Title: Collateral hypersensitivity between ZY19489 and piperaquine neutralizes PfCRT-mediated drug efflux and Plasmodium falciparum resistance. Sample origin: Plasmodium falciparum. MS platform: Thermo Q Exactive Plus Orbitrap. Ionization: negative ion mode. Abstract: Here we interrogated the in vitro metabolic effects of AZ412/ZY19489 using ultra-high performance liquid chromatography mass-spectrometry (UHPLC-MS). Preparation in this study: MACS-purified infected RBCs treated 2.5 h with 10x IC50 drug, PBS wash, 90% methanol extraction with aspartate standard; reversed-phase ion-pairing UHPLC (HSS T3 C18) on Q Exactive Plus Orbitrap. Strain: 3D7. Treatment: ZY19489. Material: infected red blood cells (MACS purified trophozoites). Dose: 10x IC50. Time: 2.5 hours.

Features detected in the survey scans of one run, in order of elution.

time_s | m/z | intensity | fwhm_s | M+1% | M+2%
1247 | 277.145 | 6.2e4 | 4 | - | -
1247 | 533.361 | 6.1e4 | 61 | - | -
1248 | 547.359 | 2.1e5 | 7 | 24 | -
1248 | 331.242 | 1.2e5 | 12 | - | -
1248 | 341.282 | 1.1e5 | 17 | - | -
1248 | 546.363 | 9.6e4 | 6 | - | -
1248 | 485.398 | 7.1e4 | 17 | - | -
1248 | 381.314 | 6.1e4 | 10 | - | -
1248 | 425.377 | 6.0e4 | 9 | - | -
1248 | 475.394 | 9.2e4 | 9 | - | -
1248 | 279.234 | 8.8e4 | 10 | - | -
1248 | 338.286 | 7.5e4 | 8 | - | -
1248 | 408.325 | 5.9e4 | 3 | - | -
1249 | 443.313 | 4.4e5 | 9 | 22 | -
1249 | 357.241 | 3.5e5 | 5 | 17 | -
1249 | 442.316 | 2.2e5 | 8 | - | -
1249 | 379.262 | 2.0e5 | 6 | - | -
1249 | 379.298 | 1.7e5 | 18 | - | -
1249 | 433.275 | 1.5e5 | 10 | - | -
1249 | 439.283 | 1.5e5 | 6 | - | -
1249 | 469.403 | 1.4e5 | 10 | - | -
1249 | 390.267 | 1.2e5 | 12 | - | -
1249 | 376.251 | 9.6e4 | 24 | - | -
1249 | 410.366 | 8.2e4 | 9 | - | -
1249 | 361.272 | 7.5e4 | 9 | - | -
1249 | 434.293 | 5.9e4 | 6 | - | -
1249 | 398.308 | 2.7e5 | 9 | 20 | 106
1249 | 382.298 | 1.5e5 | 8 | - | -
1249 | 487.358 | 9.2e4 | 10 | - | -
1249 | 675.582 | 7.9e4 | 6 | - | -
1249 | 372.256 | 7.4e4 | 4 | - | -
1249 | 509.434 | 6.8e4 | 21 | - | -
1249 | 511.450 | 6.6e4 | 34 | - | -
1249 | 502.416 | 6.5e4 | 9 | - | -
1250 | 383.293 | 4.0e5 | 24 | 25 | -
1250 | 353.202 | 2.5e5 | 5 | - | -
1250 | 309.220 | 1.8e5 | 5 | - | -
1250 | 466.338 | 9.5e4 | 15 | - | -
1251 | 430.330 | 2.1e5 | 11 | - | -
1251 | 466.367 | 2.0e5 | 6 | 30 | -
1251 | 473.397 | 1.6e5 | 16 | - | -
1251 | 387.250 | 9.7e4 | 6 | - | -
1251 | 428.351 | 7.7e4 | 17 | - | -
1251 | 401.282 | 7.2e4 | 53 | - | -
1251 | 410.293 | 7.0e4 | 23 | - | -
1251 | 464.351 | 6.7e4 | 12 | - | -
1251 | 406.345 | 6.1e4 | 3 | - | -
1251 | 439.319 | 5.1e5 | 15 | 25 | -
1251 | 373.264 | 4.6e5 | 10 | 21 | 33
1251 | 421.382 | 3.0e5 | 14 | 28 | -
1251 | 451.356 | 2.6e5 | 7 | 28 | -
1251 | 293.188 | 1.8e5 | 5 | - | -
1251 | 542.455 | 1.2e5 | 69 | - | -
1251 | 658.593 | 1.0e5 | 6 | - | -
1251 | 486.393 | 8.0e4 | 9 | - | -
1251 | 518.254 | 6.9e4 | 3 | - | -
1251 | 471.301 | 6.2e4 | 13 | - | -
1251 | 374.235 | 6.1e4 | 4 | - | -
1252 | 596.576 | 5.7e5 | 6 | 39 | -
1252 | 399.324 | 5.2e5 | 22 | 24 | -
1252 | 413.376 | 4.4e5 | 9 | 25 | -
1252 | 454.356 | 1.9e5 | 12 | 28 | 47
1252 | 459.301 | 1.9e5 | 19 | - | -
1252 | 447.309 | 1.4e5 | 11 | - | -
1252 | 451.429 | 1.2e5 | 25 | - | -
1252 | 415.275 | 8.0e4 | 10 | - | -
1252 | 521.361 | 6.5e4 | 63 | - | -
1252 | 483.346 | 5.2e5 | 17 | 29 | -
1252 | 485.281 | 3.6e5 | 5 | 33 | 30
1252 | 465.307 | 7.8e4 | 10 | - | -
1252 | 317.201 | 6.5e4 | 3 | - | -
1252 | 568.508 | 6.2e4 | 9 | - | -
1253 | 258.208 | 4.4e5 | 5 | 18 | -
1253 | 376.323 | 3.0e5 | 6 | 30 | -
1253 | 440.259 | 2.0e5 | 5 | - | -
1253 | 510.418 | 9.7e4 | 6 | - | -
1253 | 479.351 | 9.3e4 | 62 | - | -
1253 | 364.234 | 8.6e4 | 6 | - | -
1253 | 474.349 | 7.2e4 | 14 | - | -
1253 | 356.238 | 6.4e4 | 3 | - | -
1253 | 265.031 | 6.3e4 | 38 | - | -
1253 | 442.256 | 6.0e4 | 3 | - | -
1253 | 475.263 | 4.7e5 | 5 | 30 | -
1253 | 413.340 | 3.8e5 | 7 | 23 | -
1253 | 455.351 | 3.5e5 | 13 | 26 | -
1253 | 432.314 | 2.5e5 | 4 | - | -
1253 | 453.297 | 1.3e5 | 10 | - | -
1253 | 435.325 | 9.6e4 | 86 | - | -
1253 | 428.259 | 8.9e4 | 5 | - | -
1253 | 452.304 | 7.6e4 | 8 | - | -
1253 | 446.318 | 7.0e4 | 6 | - | -
1253 | 419.271 | 7.0e4 | 6 | - | -
1253 | 372.292 | 7.0e4 | 3 | - | -
1253 | 373.308 | 6.3e4 | 4 | - | -
1253 | 269.261 | 6.1e4 | 3 | - | -
1253 | 391.335 | 5.9e4 | 5 | - | -
1254 | 476.321 | 4.2e5 | 5 | - | -
1254 | 389.296 | 1.5e5 | 6 | - | -
1254 | 467.281 | 1.5e5 | 5 | - | -
1254 | 251.250 | 1.0e5 | 5 | - | -
